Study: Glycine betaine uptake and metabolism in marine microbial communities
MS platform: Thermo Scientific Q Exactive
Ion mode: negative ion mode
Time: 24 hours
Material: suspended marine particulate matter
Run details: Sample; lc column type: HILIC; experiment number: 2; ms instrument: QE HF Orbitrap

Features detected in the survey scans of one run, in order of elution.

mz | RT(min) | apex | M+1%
72.008 | 0.08 | 5.7e5 | -
72.992 | 0.08 | 5.3e5 | -
87.008 | 0.08 | 4.6e5 | -
74.024 | 0.08 | 4.3e5 | -
114.019 | 0.08 | 4.1e5 | -
100.003 | 0.08 | 3.5e5 | -
88.003 | 0.08 | 3.2e5 | -
99.008 | 0.08 | 1.9e5 | -
185.083 | 0.08 | 1.8e5 | -
228.134 | 0.08 | 1.6e5 | -
112.003 | 0.08 | 1.4e5 | -
188.981 | 0.08 | 8.2e4 | -
93.019 | 0.08 | 7.6e4 | -
73.016 | 0.10 | 2.5e5 | -
138.909 | 0.12 | 5.3e5 | -
109.941 | 0.12 | 5.1e5 | -
122.966 | 0.12 | 4.4e5 | -
139.937 | 0.12 | 4.4e5 | -
115.003 | 0.13 | 4.7e5 | -
85.028 | 0.13 | 3.1e5 | -
112.984 | 0.13 | 3.0e5 | -
112.998 | 0.13 | 2.8e5 | -
60.978 | 0.13 | 2.5e5 | -
118.917 | 0.15 | 5.0e5 | -
214.080 | 0.15 | 3.4e5 | -
188.939 | 0.16 | 4.3e5 | -
60.981 | 0.16 | 4.2e5 | -
178.902 | 0.16 | 3.8e5 | -
228.127 | 0.16 | 2.6e5 | -
92.049 | 0.16 | 1.9e5 | -
239.140 | 0.16 | 1.5e5 | -
117.018 | 0.18 | 4.5e5 | -
283.637 | 0.18 | 1.5e5 | -
336.328 | 0.18 | 1.4e5 | -
212.133 | 0.18 | 1.1e5 | -
215.074 | 0.20 | 4.8e5 | -
283.629 | 0.20 | 1.1e5 | -
146.024 | 0.21 | 1.1e5 | -
350.839 | 0.23 | 1.6e5 | -
300.979 | 0.24 | 2.6e5 | -
